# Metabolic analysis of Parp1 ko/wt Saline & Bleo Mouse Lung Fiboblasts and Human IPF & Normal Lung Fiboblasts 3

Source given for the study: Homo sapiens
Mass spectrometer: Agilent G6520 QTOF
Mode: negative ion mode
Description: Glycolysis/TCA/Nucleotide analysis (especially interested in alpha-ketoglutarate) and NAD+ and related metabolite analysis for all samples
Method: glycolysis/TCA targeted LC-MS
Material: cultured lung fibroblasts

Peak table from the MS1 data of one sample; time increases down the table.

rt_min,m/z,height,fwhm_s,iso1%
31.98,325.182,5.3e2,21,-
32.00,118.969,5.0e2,9,-
32.01,269.243,7.8e2,14,-
32.03,116.972,1.1e3,18,-
32.03,249.973,7.2e2,25,-
32.03,711.965,5.5e2,30,-
32.03,174.955,5.0e2,13,-
32.03,195.811,4.9e2,38,-
32.05,1006.975,6.1e2,57,-
32.05,192.907,5.8e2,6,-
32.06,994.031,7.5e2,22,-
32.06,305.018,6.6e2,14,-
32.06,150.936,6.4e2,6,-
32.06,347.007,5.5e2,7,-
32.06,960.973,4.9e2,6,-
32.08,713.486,5.6e2,18,-
32.10,265.147,7.4e2,45,-
32.10,962.999,6.6e2,18,-
32.10,303.231,6.3e2,15,-
32.10,181.000,5.5e2,11,-
32.10,909.053,5.0e2,25,-
32.11,187.098,5.7e2,7,-
32.13,250.038,1.0e3,33,-
32.13,138.020,7.1e2,25,-
32.13,726.502,6.4e2,11,-
32.13,199.172,6.2e2,14,-
32.13,347.010,5.9e2,19,-
32.14,286.102,7.7e2,39,-
32.14,712.990,7.2e2,9,55
32.14,262.060,6.2e2,12,-
32.14,116.072,5.3e2,18,-
32.16,271.152,5.3e2,12,-
32.18,151.054,8.2e2,12,-
32.18,150.934,8.1e2,41,-
32.18,999.029,6.0e2,10,-
32.18,1010.018,4.9e2,10,-
32.19,339.029,7.1e2,68,-
32.19,276.052,5.2e2,10,-
32.21,177.038,9.3e2,19,-
32.23,423.090,8.3e2,62,-
32.24,269.247,8.5e2,9,-
32.24,417.072,7.4e2,32,-
32.26,121.032,1.1e3,27,-
32.26,711.969,5.1e2,9,-
32.26,174.955,5.1e2,5,-
32.28,258.919,7.4e2,39,-
32.28,191.019,5.2e2,23,-
32.29,177.036,8.0e2,6,-
32.31,693.971,8.9e2,33,-
32.31,715.980,8.6e2,7,-
32.31,183.003,6.6e2,16,-
32.31,1036.048,5.6e2,33,-
32.31,593.979,5.2e2,12,-
32.33,112.984,9.4e2,22,-
32.33,286.909,5.0e2,9,-
32.34,1007.990,9.8e2,16,-
32.34,305.021,7.7e2,37,-
32.34,712.477,7.0e2,15,-
32.34,726.516,5.6e2,19,-
32.36,310.987,5.6e2,49,-
32.38,982.322,7.9e2,9,-
32.38,709.940,7.6e2,104,-
32.38,225.077,7.0e2,16,-
32.38,276.047,6.3e2,8,-
32.38,118.968,6.2e2,11,-
32.38,192.959,5.8e2,14,-
32.38,165.038,5.3e2,11,-
32.39,339.033,5.4e2,11,-
32.39,197.806,5.2e2,34,-
32.39,317.091,4.9e2,5,-
32.43,271.084,1.0e3,69,-
32.43,151.051,7.8e2,11,-
32.43,176.991,7.8e2,12,-
32.43,757.980,6.4e2,26,-
32.43,286.911,6.3e2,13,-
32.44,325.018,9.9e2,9,-
32.44,725.990,6.1e2,16,-
32.44,347.090,5.9e2,14,-
32.44,330.919,4.9e2,7,-
32.46,174.990,7.9e2,10,-
32.46,608.105,6.9e2,22,56
32.46,174.954,6.5e2,42,-
32.46,1010.026,5.0e2,11,-
32.48,305.247,9.9e2,24,-
32.48,293.176,5.7e2,16,-
32.48,599.100,5.0e2,13,-
32.53,262.060,8.5e2,14,-
32.53,250.040,8.1e2,7,-
32.53,299.004,5.0e2,10,-
32.54,199.169,8.2e2,10,-
32.56,232.921,9.3e2,11,-
32.56,249.975,5.3e2,25,-
32.58,269.247,9.0e2,9,-
32.58,239.061,6.7e2,6,-
32.58,712.478,5.4e2,23,-
32.59,171.103,9.1e2,6,-
32.59,276.048,5.8e2,17,-
32.59,138.890,5.8e2,11,-
32.59,138.018,5.5e2,45,-
32.61,165.038,5.5e2,20,-
